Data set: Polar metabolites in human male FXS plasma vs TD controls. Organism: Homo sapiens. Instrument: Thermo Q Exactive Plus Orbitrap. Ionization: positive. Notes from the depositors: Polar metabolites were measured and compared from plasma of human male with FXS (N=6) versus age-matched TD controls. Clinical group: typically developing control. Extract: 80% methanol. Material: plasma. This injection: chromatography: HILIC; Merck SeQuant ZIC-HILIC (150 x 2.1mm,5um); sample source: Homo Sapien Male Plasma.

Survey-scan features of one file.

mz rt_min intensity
126.091 2.52 7.3e5
247.166 2.52 6.6e5
104.107 2.54 1.8e7
114.091 2.57 2.6e7
123.055 2.57 3.6e6
144.102 2.57 6.4e5
95.061 2.59 8.6e5
194.084 2.59 7.7e5
124.087 2.61 3.3e6
104.107 2.66 1.8e7
118.086 2.66 1.1e7
130.159 2.66 1.1e6
100.076 2.81 1.2e7
151.096 2.81 6.4e5
130.159 2.83 9.8e5
122.081 2.88 1.1e7
181.072 2.88 6.1e6
104.071 2.90 1.8e6
260.185 2.90 1.8e6
234.077 2.90 1.5e6
130.159 2.92 9.8e5
265.118 3.02 2.9e6
287.100 3.02 8.2e5
127.123 3.04 2.0e6
202.180 3.12 2.1e6
140.118 3.12 7.8e5
79.022 3.12 6.5e5
123.055 3.19 7.4e6
242.130 3.19 5.9e6
144.982 3.21 6.7e5
91.055 3.24 8.3e5
154.050 3.24 7.7e5
127.087 3.24 6.1e5
168.057 3.31 1.0e6
178.122 3.33 4.6e7
91.055 3.33 1.0e6
130.159 3.33 1.0e6
90.092 3.33 9.3e5
95.061 3.33 8.3e5
119.090 3.33 7.4e5
96.045 3.36 2.7e6
153.066 3.38 7.1e6
246.170 3.43 3.2e6
127.123 3.43 1.7e6
130.086 3.43 9.4e5
148.097 3.43 9.3e5
95.061 3.45 7.0e5
123.055 3.50 4.0e6
100.076 3.50 1.2e6
276.195 3.50 7.2e5
88.076 3.52 5.0e6
91.055 3.59 8.4e5
157.170 3.59 5.9e5
74.097 3.62 2.3e6
131.118 3.62 1.6e6
121.040 3.62 1.1e6
139.050 3.62 6.3e5
130.159 3.64 9.7e5
134.081 3.64 8.3e5
106.086 3.64 6.2e5
176.092 3.69 6.9e5
142.086 3.81 1.5e6
168.069 3.91 2.1e6
240.102 3.93 7.6e5
169.061 3.95 7.4e5
188.070 3.98 2.5e6
130.159 3.98 9.0e5
104.107 4.00 1.1e7
247.144 4.00 7.2e6
150.112 4.00 2.7e6
206.025 4.00 1.1e6
95.061 4.05 8.1e5
232.154 4.07 5.5e6
88.076 4.07 5.1e6
130.159 4.15 8.9e5
127.123 4.17 2.3e6
140.118 4.17 9.1e5
90.092 4.19 7.9e5
105.102 4.22 3.5e6
222.116 4.27 1.1e6
247.166 4.36 5.9e5
88.076 4.39 5.2e6
74.097 4.39 3.0e6
125.071 4.39 2.5e6
147.113 4.39 1.2e6
140.118 4.39 1.0e6
214.082 4.39 9.6e5
250.051 4.39 9.1e5
104.118 4.39 5.9e5
123.055 4.41 3.3e6
127.087 4.41 6.4e5
136.062 4.46 9.1e6
113.107 4.46 2.5e6
131.118 4.46 1.8e6
126.055 4.46 1.1e6
145.133 4.46 9.1e5
115.070 4.48 2.0e6
173.092 4.53 1.2e6
104.107 4.58 1.1e7
123.055 4.58 2.5e6
